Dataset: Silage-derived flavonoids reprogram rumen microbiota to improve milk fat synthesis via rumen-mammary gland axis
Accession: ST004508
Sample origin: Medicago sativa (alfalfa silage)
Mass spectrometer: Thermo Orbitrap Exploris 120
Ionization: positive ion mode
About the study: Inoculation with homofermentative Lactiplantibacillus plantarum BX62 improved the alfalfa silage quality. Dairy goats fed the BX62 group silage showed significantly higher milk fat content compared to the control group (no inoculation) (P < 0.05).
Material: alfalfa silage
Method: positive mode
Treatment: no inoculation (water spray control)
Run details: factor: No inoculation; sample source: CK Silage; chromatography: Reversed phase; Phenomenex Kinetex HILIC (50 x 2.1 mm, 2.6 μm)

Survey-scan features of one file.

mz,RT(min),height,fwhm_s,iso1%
456.440,5.17,1.9e6,5,-
384.347,5.17,1.6e6,3,-
548.452,5.18,5.0e6,2,43
525.376,5.18,4.3e6,2,36
749.391,5.18,3.9e6,2,51
837.591,5.18,3.6e6,3,-
771.583,5.18,3.4e6,2,-
619.291,5.18,3.0e6,2,-
520.421,5.18,2.8e6,2,37
104.107,5.18,1.6e6,4,-
365.305,5.18,1.5e6,3,-
495.404,5.18,1.5e6,3,-
793.563,5.18,6.8e6,2,45
361.310,5.18,3.1e6,3,-
536.188,5.18,2.8e6,2,-
860.669,5.18,2.5e6,3,-
1141.554,5.18,2.5e6,2,53
809.540,5.18,1.6e6,2,45
816.642,5.19,6.4e6,2,53
520.243,5.19,2.9e6,3,48
133.943,5.19,2.2e6,2,-
133.819,5.19,2.0e6,5,-
749.538,5.20,6.8e6,3,46
557.252,5.20,2.2e6,2,-
727.555,5.20,2.0e6,2,-
772.616,5.21,5.9e6,2,46
118.838,5.21,2.1e6,3,-
620.299,5.21,4.5e6,4,-
705.510,5.22,7.0e6,3,41
728.589,5.22,5.5e6,3,40
683.528,5.23,2.5e6,3,-
765.369,5.23,1.5e6,13,-
607.327,5.24,2.4e6,3,29
309.278,5.24,1.9e6,4,-
535.170,5.24,1.9e6,2,-
143.971,5.24,1.3e6,4,-
661.485,5.25,7.2e6,3,40
684.562,5.25,6.6e6,3,42
270.279,5.25,4.7e6,3,20
457.331,5.25,2.6e6,14,-
504.339,5.25,1.3e6,8,-
639.502,5.25,5.2e6,3,35
579.293,5.25,2.4e6,3,-
384.325,5.25,2.2e6,2,25
411.326,5.25,1.9e6,2,-
494.399,5.25,1.4e6,3,-
334.310,5.26,5.3e6,3,26
863.493,5.26,4.3e6,3,56
713.331,5.26,2.2e6,2,48
501.394,5.26,2.0e6,3,53
566.409,5.26,1.9e6,2,-
367.320,5.26,1.8e6,3,-
296.237,5.26,1.7e6,4,-
409.382,5.26,1.7e6,4,34
786.595,5.26,1.6e6,3,46
747.359,5.26,1.6e6,6,-
861.480,5.26,1.4e6,2,71
558.485,5.26,1.3e6,4,59
617.459,5.26,8.3e6,3,33
595.476,5.26,8.0e6,3,33
640.535,5.26,6.9e6,3,40
732.559,5.26,5.5e6,4,47
586.519,5.26,4.9e6,8,39
296.294,5.26,3.4e6,2,28
426.269,5.26,3.4e6,3,28
549.408,5.26,3.2e6,6,-
503.336,5.26,3.0e6,12,-
775.407,5.26,2.8e6,5,65
579.259,5.26,1.8e6,3,44
549.252,5.26,1.3e6,2,-
749.424,5.26,1.3e6,2,61
742.568,5.27,2.5e6,3,50
590.478,5.27,1.4e6,2,-
523.414,5.27,1.4e6,2,-
325.309,5.27,1.3e6,3,-
363.325,5.28,2.1e6,3,-
747.409,5.28,2.1e6,3,58
459.362,5.28,1.8e6,3,29
387.325,5.28,1.7e6,3,-
573.431,5.28,7.1e6,3,33
351.325,5.28,4.0e6,3,27
745.396,5.28,3.0e6,5,47
533.414,5.28,2.5e6,3,50
70.592,5.28,1.7e6,2,-
749.391,5.28,1.3e6,2,45
443.294,5.29,7.9e6,5,37
596.509,5.29,6.3e6,3,-
698.540,5.29,3.8e6,3,37
887.493,5.29,3.0e6,7,54
363.289,5.29,2.0e6,3,-
594.493,5.29,1.4e6,2,-
703.496,5.29,1.3e6,3,-
537.410,5.30,1.8e6,5,49
665.333,5.30,1.5e6,5,42
681.513,5.30,1.3e6,3,-
422.363,5.30,1.9e6,4,-
77.482,5.30,1.4e6,1,-
552.482,5.31,9.6e6,3,36
507.425,5.31,8.9e6,3,32
529.407,5.31,8.8e6,3,29
654.514,5.31,5.2e6,3,36
659.468,5.31,2.5e6,2,27
682.548,5.31,2.2e6,3,29
637.488,5.31,1.7e6,2,39
550.465,5.31,1.2e6,2,-
487.377,5.32,2.9e6,4,-
407.315,5.32,1.3e6,4,-
77.483,5.32,3.4e6,2,-
77.594,5.32,1.4e6,2,-
801.421,5.33,4.0e6,3,60
785.427,5.33,2.8e6,5,47
638.519,5.33,2.1e6,3,55
777.419,5.33,2.1e6,4,51
931.520,5.33,2.0e6,6,70
709.338,5.34,6.3e6,2,48
577.280,5.34,5.5e6,2,46
585.429,5.34,5.5e6,8,36
615.443,5.34,2.7e6,3,41
721.396,5.34,1.8e6,3,51
919.558,5.34,1.7e6,5,57
506.442,5.34,1.6e6,1,-
382.295,5.34,1.5e6,2,-
677.369,5.34,1.4e6,3,-
560.504,5.34,9.5e6,4,35
682.220,5.34,9.4e6,2,42
485.381,5.34,9.0e6,2,27
463.399,5.34,8.8e6,3,29
536.503,5.34,8.3e6,3,-
610.489,5.34,7.6e6,3,37
331.081,5.34,7.5e6,3,19
631.328,5.34,5.9e6,3,47
307.263,5.34,5.9e6,4,20
413.341,5.34,5.8e6,3,30
533.254,5.34,4.2e6,3,-
845.484,5.34,4.1e6,3,51
580.472,5.34,3.7e6,3,48
583.414,5.34,3.6e6,12,-
512.504,5.34,3.6e6,4,-
301.070,5.34,3.4e6,3,-
379.320,5.34,3.4e6,3,-
356.316,5.34,3.4e6,3,-
435.347,5.34,2.8e6,2,-
354.336,5.34,2.8e6,3,-
885.478,5.34,2.7e6,6,63
354.300,5.34,2.6e6,4,-
603.498,5.34,2.5e6,3,53
439.357,5.34,2.2e6,3,-
447.383,5.34,2.1e6,4,-
449.362,5.34,2.0e6,3,-
763.404,5.34,1.9e6,3,57
601.483,5.34,1.9e6,4,-
607.255,5.34,1.8e6,5,-
556.472,5.34,1.8e6,2,-
596.467,5.34,1.7e6,3,-
271.060,5.34,1.7e6,4,-
948.717,5.34,1.6e6,3,53
863.494,5.34,1.6e6,3,66
265.252,5.34,1.6e6,3,-
376.283,5.34,1.6e6,3,-
627.439,5.34,1.5e6,2,-
411.326,5.34,1.5e6,3,-
393.300,5.34,1.4e6,2,-
370.331,5.34,1.3e6,3,-
274.274,5.34,1.3e6,5,-
175.148,5.34,1.3e6,8,-
556.495,5.34,1.2e6,3,-
116.070,5.35,8.2e6,9,-
609.487,5.35,6.8e6,3,-
735.411,5.35,4.4e6,3,47
584.421,5.35,4.4e6,4,-
425.341,5.35,4.3e6,3,28
569.492,5.35,4.2e6,3,33
681.213,5.35,4.0e6,3,-
389.341,5.35,3.8e6,3,31
714.639,5.35,2.7e6,2,-
601.425,5.35,2.6e6,5,45
305.247,5.35,2.3e6,4,-
543.442,5.35,1.7e6,3,39
74.096,5.35,1.6e6,10,-
130.086,5.35,1.4e6,7,-
303.232,5.35,1.3e6,4,-
540.535,5.35,1.3e6,4,-
598.513,5.35,1.2e6,4,-
565.567,5.35,4.0e6,3,42
503.410,5.35,3.0e6,3,41
279.231,5.35,2.5e6,3,-
404.351,5.35,2.0e6,2,-
344.352,5.35,1.6e6,2,-
741.505,5.35,1.5e6,3,-
811.585,5.35,1.4e6,4,67
519.139,5.35,1.3e6,5,-
509.418,5.35,1.2e6,3,-
970.782,5.36,9.0e6,3,55
619.327,5.36,7.8e6,3,46
405.336,5.36,4.9e6,2,32
555.440,5.36,4.4e6,3,37
605.514,5.36,4.4e6,3,41
587.501,5.36,4.3e6,3,49
325.321,5.36,4.1e6,3,-
968.767,5.36,3.6e6,3,58
994.783,5.36,3.4e6,3,57
566.461,5.36,3.3e6,3,30
537.507,5.36,3.2e6,3,-
571.509,5.36,2.8e6,3,-
887.567,5.36,2.7e6,5,55
519.404,5.36,2.7e6,3,40
847.499,5.36,2.6e6,3,49
474.379,5.36,2.6e6,2,43
904.692,5.36,2.6e6,3,52
618.509,5.36,2.3e6,4,-
589.518,5.36,2.3e6,3,41
782.570,5.36,2.2e6,5,-
599.409,5.36,2.0e6,7,59
525.431,5.36,1.9e6,3,-
547.269,5.36,1.9e6,6,-
518.492,5.36,1.9e6,4,-
582.405,5.36,1.7e6,4,-
342.336,5.36,1.7e6,2,-
779.594,5.36,1.6e6,4,69
650.572,5.36,1.5e6,4,-
538.519,5.36,1.4e6,4,-
513.508,5.36,1.4e6,6,-
497.419,5.36,1.3e6,2,-
275.200,5.36,8.2e6,3,21
471.383,5.36,6.5e6,2,38
436.399,5.36,6.5e6,2,29
141.102,5.36,5.6e6,18,-
277.216,5.36,5.2e6,3,21
711.353,5.36,5.2e6,3,46
441.355,5.36,5.2e6,2,24
409.346,5.36,5.0e6,3,41
293.211,5.36,4.8e6,3,-
679.348,5.36,3.8e6,4,48
549.251,5.36,3.2e6,2,-
691.349,5.36,3.2e6,3,39
291.195,5.36,3.1e6,4,-
594.509,5.36,2.8e6,3,-
597.511,5.36,2.7e6,4,-
436.342,5.36,2.6e6,2,29
756.521,5.36,2.6e6,4,28
295.226,5.36,2.6e6,3,-
996.796,5.36,2.2e6,3,58
761.585,5.36,2.2e6,5,-
423.362,5.36,2.2e6,4,-
553.499,5.36,2.2e6,3,-
311.295,5.36,2.2e6,2,-
527.446,5.36,2.0e6,4,42
477.410,5.36,2.0e6,3,-
803.436,5.36,2.0e6,3,-
566.410,5.36,1.9e6,4,-
149.023,5.36,1.7e6,2,-
381.336,5.36,1.7e6,2,-
731.541,5.36,1.6e6,4,-
889.508,5.36,1.6e6,4,48
128.143,5.36,1.6e6,10,-
181.122,5.36,1.5e6,4,-
783.554,5.36,1.4e6,4,-
293.283,5.36,1.4e6,3,-
321.242,5.36,1.4e6,5,-
617.420,5.36,1.4e6,5,-
291.267,5.36,1.3e6,4,-
571.415,5.36,1.3e6,2,-
73.923,5.36,1.3e6,4,-
757.561,5.36,1.3e6,10,-
469.368,5.37,4.5e6,2,42
585.487,5.37,3.8e6,4,47
634.576,5.37,3.5e6,3,49
872.807,5.37,3.0e6,3,57
328.284,5.37,2.6e6,4,27
384.347,5.37,2.4e6,2,-
189.091,5.37,2.2e6,4,-
235.169,5.37,2.0e6,5,-
257.190,5.37,1.3e6,4,-
760.580,5.37,1.2e6,6,-
360.326,5.38,7.1e6,2,32
791.437,5.38,6.3e6,2,54
547.435,5.38,4.2e6,3,38
592.494,5.38,3.4e6,3,-
505.426,5.38,3.3e6,6,44
521.420,5.38,2.6e6,3,-
72.149,5.38,2.3e6,3,-
564.462,5.38,1.3e6,3,-
377.305,5.38,9.0e6,3,27
860.667,5.38,4.1e6,3,46
561.286,5.38,3.0e6,4,-
632.560,5.38,2.2e6,2,-
562.292,5.39,3.0e6,3,-
564.229,5.39,2.3e6,3,-
816.640,5.40,5.7e6,3,49
564.350,5.40,3.0e6,3,-
727.419,5.40,2.1e6,3,54
799.612,5.40,1.8e6,3,-
821.595,5.40,1.7e6,3,57
548.275,5.40,1.4e6,8,-
365.341,5.40,1.4e6,3,-
549.452,5.40,3.8e6,5,29
613.484,5.40,2.4e6,4,-
531.440,5.40,2.4e6,3,35
375.347,5.40,2.3e6,3,-
1125.595,5.40,2.1e6,2,68
319.299,5.40,1.4e6,3,-
777.421,5.41,3.5e6,3,54
756.556,5.41,2.2e6,9,-
114.091,5.41,1.9e6,2,-
578.513,5.42,9.5e6,5,36
772.614,5.42,6.2e6,2,42
611.468,5.42,3.5e6,3,47
607.529,5.42,2.7e6,10,-
368.316,5.42,2.6e6,3,21
777.571,5.42,2.4e6,2,41
755.586,5.42,2.2e6,2,-
687.391,5.42,1.9e6,3,52
803.475,5.42,1.3e6,3,-
558.487,5.42,1.2e6,5,-
377.320,5.42,2.5e6,3,28
393.351,5.42,2.1e6,4,31
627.463,5.42,1.6e6,3,42
549.410,5.43,3.0e6,8,-
73.706,5.43,1.7e6,1,-
351.268,5.44,8.2e6,3,30
728.588,5.44,4.9e6,3,43
805.489,5.44,3.7e6,3,59
473.318,5.44,2.5e6,3,33
314.269,5.44,1.7e6,4,-
428.316,5.44,7.2e6,4,34
73.707,5.44,3.4e6,2,-
711.558,5.44,1.9e6,3,44
575.468,5.44,1.9e6,4,-
398.363,5.44,1.6e6,3,-
533.415,5.44,1.3e6,5,46
601.518,5.45,2.2e6,12,-
73.818,5.45,1.4e6,3,-
573.452,5.45,1.4e6,6,-
557.455,5.46,2.7e6,3,45
508.437,5.46,1.4e6,3,30
684.562,5.46,4.6e6,3,38
582.488,5.46,3.3e6,3,40
556.530,5.46,3.3e6,4,34
461.362,5.46,3.1e6,6,36
479.372,5.46,3.0e6,3,31
598.484,5.46,2.8e6,4,-
689.507,5.46,2.7e6,11,39
441.394,5.46,2.5e6,3,25
667.535,5.46,2.4e6,3,33
633.344,5.46,1.8e6,3,48
382.331,5.46,1.8e6,3,25
428.284,5.46,1.6e6,4,-
489.394,5.46,1.6e6,3,39
891.526,5.46,1.3e6,3,56
710.483,5.46,1.3e6,8,-
712.595,5.46,1.2e6,3,41
685.480,5.47,7.7e6,20,-
577.517,5.47,3.5e6,11,-
596.525,5.47,3.0e6,3,38
643.493,5.47,2.6e6,4,40
803.437,5.47,1.8e6,6,52
717.402,5.47,1.5e6,3,53
377.283,5.48,7.9e6,2,29
475.378,5.48,7.7e6,2,31
411.362,5.48,3.6e6,10,32
713.510,5.48,3.1e6,11,63
415.357,5.48,2.9e6,3,-
413.378,5.48,2.5e6,3,35
376.276,5.48,2.1e6,3,-
416.364,5.48,2.0e6,4,27
395.367,5.48,1.8e6,3,-
711.495,5.48,7.6e6,11,44
709.480,5.48,2.7e6,11,-
715.526,5.48,2.4e6,11,54
623.508,5.48,2.2e6,3,35
603.535,5.48,2.2e6,11,-
740.522,5.48,1.8e6,4,38
597.487,5.48,1.5e6,10,-
668.569,5.48,1.4e6,3,48
640.536,5.49,4.6e6,3,42
571.436,5.49,3.1e6,7,34
324.326,5.49,1.7e6,3,-
433.367,5.49,1.6e6,4,33
71.037,5.49,1.6e6,2,-
873.516,5.49,1.4e6,5,63
396.347,5.49,4.0e6,3,30
661.540,5.49,2.3e6,4,55
358.295,5.49,1.6e6,4,28
610.201,5.49,1.6e6,3,-
399.362,5.49,1.3e6,3,33
407.367,5.50,6.8e6,3,31
743.416,5.50,2.3e6,3,59
73.717,5.50,1.4e6,2,-
367.284,5.50,1.3e6,6,-
349.274,5.51,9.3e6,6,24
540.499,5.51,2.2e6,3,33
449.362,5.51,1.6e6,3,26
601.464,5.51,1.5e6,2,27
719.416,5.51,1.2e6,3,54
596.508,5.51,4.4e6,3,34
419.315,5.51,3.4e6,11,32
717.530,5.51,3.3e6,3,51
579.482,5.51,2.2e6,3,36
501.285,5.51,2.2e6,7,38
651.333,5.51,2.1e6,2,41
